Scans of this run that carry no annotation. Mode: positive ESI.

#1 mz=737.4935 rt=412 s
{"mz_array": [735.4872, 737.4938],
 "intensity_array": [100, 11]}

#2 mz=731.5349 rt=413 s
{"mz_array": [89.0596, 133.0860, 177.1123, 255.2324, 256.2359, 257.2377, 299.2580, 507.2803, 713.5065, 714.5084, 731.5364],
 "intensity_array": [5, 6, 3, 100, 17, 2, 1, 2, 6, 2, 19]}

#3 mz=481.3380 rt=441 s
{"mz_array": [80.0543, 87.0429, 88.9390, 89.0588, 133.0847, 146.1010, 166.0911, 175.1000, 177.1131, 199.1299, 204.8979, 211.1070, 219.1233, 221.1382, 227.1973, 232.1335, 239.0950, 239.1732, 239.2376, 269.7087, 283.2632, 284.2679, 285.2621, 287.2683, 309.1883, 467.3966, 479.2714, 479.3313],
 "intensity_array": [2, 4, 2, 13, 16, 4, 2, 2, 7, 2, 2, 2, 2, 2, 4, 2, 2, 2, 2, 2, 100, 25, 4, 2, 2, 2, 3, 5]}

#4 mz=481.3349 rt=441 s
{"mz_array": [80.0559, 85.1011, 87.0428, 89.0596, 95.0800, 107.0732, 123.1156, 124.0850, 133.0855, 134.0903, 144.0749, 155.1019, 175.0968, 177.1119, 186.1146, 199.1291, 221.1184, 221.1381, 239.2367, 239.8089, 283.2639, 284.2670, 285.2743, 309.1953, 353.2153, 397.2421, 423.2576, 479.3316],
 "intensity_array": [3, 2, 3, 18, 2, 3, 3, 3, 25, 2, 2, 2, 2, 8, 2, 2, 2, 3, 4, 2, 100, 24, 2, 3, 3, 2, 2, 4]}

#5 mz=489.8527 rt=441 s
{"mz_array": [85.1004, 89.0630, 99.1206, 123.1160, 125.1330, 133.0851, 134.0918, 144.0764, 146.0969, 171.1389, 172.1436, 207.2364, 220.7863, 239.2401, 255.2293, 283.2108, 283.2639, 284.2658, 285.2796, 305.1736, 327.2934, 353.2185, 373.2296, 373.7171, 392.2589, 421.2430, 487.3384, 488.2949],
 "intensity_array": [4, 4, 2, 2, 2, 9, 2, 3, 2, 5, 2, 2, 2, 2, 3, 5, 100, 15, 3, 2, 2, 2, 2, 2, 2, 4, 5, 7]}

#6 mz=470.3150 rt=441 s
{"mz_array": [81.0663, 83.0849, 85.0967, 89.0612, 97.1001, 99.1106, 109.1002, 133.0823, 135.0700, 137.1237, 165.1596, 166.0975, 177.1099, 180.1039, 188.1002, 211.1186, 231.0880, 232.1341, 239.2370, 283.2651, 284.2660, 285.2688, 307.2544, 327.2884, 351.2197, 427.2708, 428.2442, 470.3137],
 "intensity_array": [6, 7, 3, 5, 6, 3, 5, 8, 3, 3, 7, 5, 5, 3, 4, 3, 3, 6, 10, 100, 27, 5, 3, 6, 3, 3, 5, 11]}

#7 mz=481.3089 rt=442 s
{"mz_array": [83.0863, 85.1022, 87.0427, 89.0597, 99.1144, 117.0908, 123.1169, 124.0812, 133.0846, 134.0877, 146.0937, 155.1001, 175.0982, 177.1098, 188.1035, 199.1649, 221.1349, 239.2349, 265.1636, 283.2631, 284.2689, 353.2121, 470.3341, 470.8199, 478.2948, 478.8171, 479.3344, 481.3071],
 "intensity_array": [1, 1, 3, 11, 1, 2, 2, 1, 13, 1, 2, 2, 1, 7, 1, 1, 2, 5, 3, 74, 14, 1, 2, 1, 1, 1, 2, 100]}

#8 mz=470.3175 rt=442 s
{"mz_array": [89.0562, 95.0854, 108.0952, 123.1150, 133.0849, 134.0941, 159.1144, 166.0872, 188.1023, 236.1540, 239.2336, 252.9891, 282.2573, 283.2620, 284.2690, 285.2715, 340.1907, 340.7176, 351.2100, 397.2464, 403.2791, 407.2703, 411.3158, 427.2705, 468.4426, 470.3170],
 "intensity_array": [5, 4, 3, 3, 6, 4, 3, 4, 5, 2, 11, 3, 3, 100, 16, 3, 2, 3, 3, 3, 4, 2, 3, 3, 3, 19]}

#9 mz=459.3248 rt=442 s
{"mz_array": [83.0873, 89.0596, 90.0645, 97.1048, 102.0660, 109.1025, 131.0782, 133.0856, 137.1302, 170.0849, 174.2140, 177.1128, 199.1265, 205.2037, 207.2516, 221.1376, 239.2395, 265.1623, 283.2159, 283.2642, 284.2195, 284.2663, 285.2659, 307.2689, 309.1939, 327.2959, 442.3568, 457.3487],
 "intensity_array": [2, 22, 2, 1, 1, 3, 3, 14, 3, 2, 3, 11, 2, 2, 2, 3, 3, 2, 3, 100, 1, 15, 2, 2, 2, 1, 2, 13]}

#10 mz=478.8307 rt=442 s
{"mz_array": [81.0714, 85.1010, 89.0593, 95.0855, 102.0737, 103.0387, 117.0888, 123.1150, 133.0849, 150.1395, 171.7901, 177.1047, 188.1035, 207.0660, 210.1618, 221.1460, 221.2094, 239.2361, 240.2372, 283.2637, 284.2687, 285.2652, 286.2055, 329.2403, 375.2209, 389.0581, 470.3226, 477.3255],
 "intensity_array": [3, 2, 10, 2, 2, 2, 3, 2, 10, 2, 2, 5, 7, 2, 2, 3, 2, 7, 2, 100, 15, 2, 2, 2, 2, 2, 3, 2]}

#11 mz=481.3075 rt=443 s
{"mz_array": [81.0696, 83.0865, 85.1009, 87.0454, 89.0597, 95.0846, 109.0998, 117.0917, 133.0850, 155.1001, 171.1413, 177.1112, 178.1224, 188.1012, 199.1756, 210.1174, 221.1395, 239.2367, 283.1856, 283.2644, 284.2673, 285.2711, 470.3166, 470.8218, 478.2976, 478.8168, 479.3119, 481.3069],
 "intensity_array": [1, 1, 1, 1, 7, 1, 1, 1, 7, 1, 2, 4, 1, 1, 1, 1, 2, 3, 1, 49, 12, 1, 2, 1, 1, 1, 1, 100]}

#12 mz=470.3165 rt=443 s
{"mz_array": [89.0597, 105.0705, 109.1028, 115.0737, 125.1363, 135.1182, 149.1334, 151.1499, 166.0896, 175.0937, 188.0672, 188.1073, 239.2430, 240.2463, 257.2328, 266.8917, 281.3045, 283.2642, 284.1606, 284.2674, 289.1666, 351.2446, 421.3731, 448.9337, 459.2708, 459.7890, 467.3107, 470.3166],
 "intensity_array": [5, 3, 5, 3, 6, 5, 3, 3, 9, 3, 3, 3, 4, 3, 3, 4, 4, 100, 3, 27, 4, 3, 4, 3, 3, 3, 4, 20]}

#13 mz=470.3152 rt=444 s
{"mz_array": [81.0716, 85.1020, 89.0580, 95.0898, 99.0816, 124.0777, 133.0915, 142.0650, 150.1298, 159.0941, 168.0144, 177.1113, 188.0701, 188.0962, 205.0884, 215.2570, 239.2335, 240.2432, 283.2233, 283.2632, 284.2670, 351.8919, 375.1837, 397.0855, 402.1544, 451.3372, 453.2673, 470.3166],
 "intensity_array": [3, 4, 5, 6, 5, 3, 4, 5, 3, 5, 5, 9, 6, 3, 5, 4, 10, 4, 4, 100, 28, 4, 3, 3, 5, 3, 3, 12]}

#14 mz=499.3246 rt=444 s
{"mz_array": [89.0586, 95.0849, 97.1066, 124.0822, 133.0584, 133.0871, 162.1086, 166.0896, 239.2415, 257.2395, 262.2600, 283.2634, 284.2652, 285.2851, 307.2118, 373.2621, 377.2142, 377.3371, 415.3451, 443.3640, 444.2475, 467.3248, 493.2290, 496.3107, 496.3371, 496.8279, 497.3371, 499.3239],
 "intensity_array": [1, 3, 1, 1, 1, 5, 1, 2, 2, 1, 1, 30, 8, 2, 2, 1, 2, 2, 2, 1, 2, 2, 1, 3, 4, 1, 4, 100]}

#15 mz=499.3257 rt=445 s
{"mz_array": [89.0609, 95.0801, 109.1014, 133.0832, 155.1012, 164.0996, 170.1600, 177.1120, 193.1237, 195.0976, 206.1223, 210.1225, 217.1092, 219.2152, 232.1265, 261.2477, 283.2638, 284.2603, 307.2685, 329.2444, 409.1796, 482.2587, 492.3293, 496.3087, 496.8132, 497.3098, 497.3647, 499.3242],
 "intensity_array": [3, 1, 1, 2, 1, 1, 1, 2, 1, 1, 1, 1, 2, 1, 1, 2, 18, 2, 1, 2, 1, 2, 2, 3, 2, 2, 1, 100]}

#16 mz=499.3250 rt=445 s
{"mz_array": [87.0428, 95.0871, 121.0935, 123.1200, 133.0923, 135.1214, 140.9557, 161.1446, 183.1082, 188.0749, 199.1698, 219.1961, 239.1491, 241.2159, 257.2371, 283.1703, 283.2634, 284.2583, 295.1780, 381.2883, 437.3408, 453.3225, 455.1509, 460.6567, 492.8287, 496.3191, 497.3350, 499.3239],
 "intensity_array": [1, 2, 2, 1, 1, 1, 1, 1, 1, 1, 3, 1, 1, 1, 1, 1, 10, 1, 2, 2, 1, 1, 1, 1, 1, 2, 3, 100]}

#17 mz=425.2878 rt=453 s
{"mz_array": [89.0599, 98.9846, 121.1004, 135.0806, 162.9683, 165.0913, 182.0323, 219.1250, 268.1752, 283.2658, 284.8133, 293.1424, 307.7841, 343.7744, 405.3448, 422.3690, 423.1549, 423.1949, 423.3781, 425.2932],
 "intensity_array": [8, 7, 8, 6, 6, 5, 7, 7, 5, 6, 5, 8, 7, 5, 7, 9, 7, 7, 4, 100]}

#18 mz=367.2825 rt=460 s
{"mz_array": [93.0675, 105.0685, 125.1312, 135.0906, 135.1227, 147.1147, 155.0159, 163.1460, 194.2012, 199.9622, 207.2164, 250.1395, 281.0953, 283.1212, 299.0584, 324.0993, 351.3240, 365.2322, 365.2725, 365.3132, 367.2803],
 "intensity_array": [6, 12, 6, 8, 5, 7, 7, 5, 5, 5, 8, 6, 6, 7, 6, 6, 7, 7, 5, 8, 100]}

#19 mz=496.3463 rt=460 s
{"mz_array": [85.1008, 86.1067, 90.0624, 96.0932, 100.0817, 102.0704, 133.0897, 135.1076, 141.1587, 144.0670, 149.0624, 155.0128, 155.1020, 177.1111, 188.1060, 209.0392, 235.1794, 243.1585, 265.1732, 283.2647, 284.2716, 285.2747, 327.2102, 435.3252, 470.3810, 477.3765, 478.3857, 494.4144],
 "intensity_array": [6, 4, 4, 4, 4, 4, 24, 5, 4, 5, 4, 7, 8, 7, 5, 5, 4, 5, 6, 100, 28, 6, 7, 4, 4, 20, 11, 6]}

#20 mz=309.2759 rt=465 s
{"mz_array": [95.0854, 97.0611, 107.0504, 107.0842, 109.1000, 165.0728, 253.1963, 258.8568, 270.2776, 284.9664, 307.2223, 307.2557, 307.6692, 309.2774],
 "intensity_array": [17, 8, 11, 7, 15, 8, 7, 7, 5, 9, 12, 9, 7, 100]}

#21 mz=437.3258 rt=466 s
{"mz_array": [87.0464, 98.9848, 100.9866, 116.9937, 121.1022, 149.1354, 153.1691, 154.1686, 165.0933, 193.1994, 199.1622, 208.0608, 227.8153, 228.2055, 236.2367, 267.1628, 283.2631, 285.2244, 307.2651, 311.2607, 327.2762, 337.2193, 360.2874, 376.2461, 410.3569, 435.3000, 435.3511, 437.3246],
 "intensity_array": [2, 38, 1, 1, 2, 1, 1, 1, 2, 2, 1, 1, 1, 2, 1, 1, 1, 1, 1, 1, 1, 1, 1, 1, 1, 3, 1, 100]}

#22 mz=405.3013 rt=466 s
{"mz_array": [83.0893, 98.9837, 105.0702, 113.0396, 119.0779, 148.0848, 149.1326, 161.0399, 162.1245, 167.0394, 179.0112, 184.0412, 201.1609, 206.0644, 208.1078, 208.2064, 225.0214, 245.0841, 267.0687, 277.1362, 288.2087, 327.1969, 386.2070, 390.9973, 402.3727, 405.2975],
 "intensity_array": [11, 9, 10, 8, 6, 6, 8, 5, 6, 11, 6, 10, 9, 9, 6, 8, 9, 5, 9, 5, 12, 10, 7, 6, 8, 100]}

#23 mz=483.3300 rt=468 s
{"mz_array": [117.0881, 122.0327, 134.0864, 135.0194, 150.8776, 160.1048, 214.9939, 297.1655, 322.9693, 339.9764, 342.9061, 367.2950, 371.1394, 423.2180, 425.3199, 435.3730, 441.9026, 481.3517, 483.3340],
 "intensity_array": [3, 3, 3, 2, 2, 3, 3, 2, 2, 2, 2, 2, 4, 4, 3, 5, 2, 100, 17]}

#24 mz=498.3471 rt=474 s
{"mz_array": [80.0547, 81.0378, 89.0603, 109.1004, 113.0602, 124.0809, 131.0773, 133.0839, 175.0984, 177.0913, 177.1120, 221.1398, 223.1143, 242.2890, 267.2663, 283.1801, 311.1730, 311.2941, 312.2981, 313.3052, 353.2166, 478.3268, 495.3247, 495.3927, 495.8286, 496.3255, 496.8265, 498.3490],
 "intensity_array": [2, 2, 26, 2, 1, 1, 2, 21, 2, 2, 7, 4, 2, 1, 3, 2, 2, 100, 27, 6, 2, 2, 32, 2, 21, 11, 4, 8]}

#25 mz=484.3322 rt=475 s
{"mz_array": [87.0438, 89.0618, 109.1010, 115.0773, 120.0855, 133.0878, 137.1323, 144.0819, 148.0682, 163.9229, 165.1255, 171.1349, 205.1275, 210.1145, 222.1386, 227.2012, 231.2028, 232.1286, 267.2700, 311.1989, 311.2950, 312.2996, 313.2488, 362.2713, 419.2384, 457.2789, 481.2826, 481.8278],
 "intensity_array": [4, 5, 8, 3, 3, 5, 3, 4, 3, 3, 4, 3, 4, 3, 3, 11, 4, 3, 5, 4, 100, 13, 3, 3, 3, 3, 6, 4]}

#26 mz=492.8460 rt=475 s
{"mz_array": [83.0836, 87.0426, 89.0593, 90.0664, 93.8869, 98.9871, 107.0681, 111.1178, 125.1391, 131.0729, 133.0852, 155.0979, 157.0804, 165.1659, 177.1121, 189.1040, 199.1115, 199.1293, 227.2020, 265.1638, 267.2655, 297.2795, 311.2950, 312.2966, 313.2751, 351.2036, 425.9023, 451.9292],
 "intensity_array": [2, 3, 23, 3, 1, 2, 2, 2, 1, 2, 21, 3, 1, 2, 5, 1, 1, 1, 2, 2, 4, 4, 100, 24, 1, 2, 1, 1]}

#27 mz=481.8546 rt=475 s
{"mz_array": [85.0972, 86.0957, 89.0605, 95.0842, 97.1003, 99.0841, 109.0561, 123.1158, 133.0943, 137.1347, 171.1392, 176.9603, 177.1172, 177.1623, 188.1039, 199.0898, 219.1174, 227.2075, 254.1367, 257.2758, 267.2751, 311.2943, 312.2977, 333.1867, 377.2162, 479.3260, 479.9492, 480.2997],
 "intensity_array": [3, 3, 12, 5, 3, 6, 4, 3, 4, 3, 4, 3, 4, 3, 10, 3, 4, 3, 5, 3, 7, 100, 22, 4, 3, 3, 3, 13]}

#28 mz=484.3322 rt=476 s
{"mz_array": [81.0300, 83.0861, 84.0916, 89.0594, 95.0850, 97.0995, 115.1125, 128.1516, 133.0897, 166.0870, 171.1361, 177.1135, 188.1040, 267.2684, 268.2647, 311.2284, 311.2943, 312.2635, 312.2985, 313.2983, 333.1907, 356.3240, 399.3389, 441.2063, 463.2555, 465.3478, 481.2622, 481.3496],
 "intensity_array": [2, 3, 2, 12, 4, 4, 2, 2, 2, 3, 5, 3, 3, 9, 2, 2, 100, 2, 22, 6, 4, 3, 2, 2, 2, 2, 5, 3]}

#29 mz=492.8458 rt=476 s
{"mz_array": [80.0544, 89.0606, 95.0849, 103.0396, 109.1013, 133.0859, 134.0918, 155.0967, 161.1219, 164.1039, 166.0923, 171.1413, 177.1114, 210.1113, 221.1420, 227.2033, 237.1445, 254.1391, 267.2634, 297.2808, 309.1853, 311.2940, 312.3008, 313.3049, 321.2332, 351.1934, 481.8549, 484.3203],
 "intensity_array": [3, 12, 2, 2, 1, 19, 1, 2, 2, 2, 1, 2, 12, 4, 2, 1, 2, 1, 4, 3, 2, 100, 18, 1, 2, 3, 1, 2]}

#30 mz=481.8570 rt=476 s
{"mz_array": [85.1012, 87.0455, 89.0581, 91.0534, 98.9843, 131.0719, 133.0812, 144.0774, 166.0917, 177.1125, 185.1340, 188.1104, 225.0890, 232.1251, 267.2670, 268.2698, 311.2173, 311.2947, 312.2993, 313.3026, 321.2336, 323.2335, 333.1902, 399.3372, 436.2536, 463.4022, 479.3338, 480.3109],
 "intensity_array": [3, 2, 9, 2, 2, 2, 3, 5, 7, 6, 3, 2, 2, 3, 5, 3, 2, 100, 22, 5, 2, 2, 4, 2, 2, 8, 2, 8]}

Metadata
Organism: Homo sapiens
Mass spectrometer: maXis impact HD
Preparation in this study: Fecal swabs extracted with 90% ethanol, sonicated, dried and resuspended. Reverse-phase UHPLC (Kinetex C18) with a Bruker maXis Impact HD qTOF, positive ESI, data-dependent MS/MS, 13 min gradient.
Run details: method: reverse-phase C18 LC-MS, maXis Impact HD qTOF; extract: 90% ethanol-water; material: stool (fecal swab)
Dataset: American Gut Phase 1 - Metabolomics
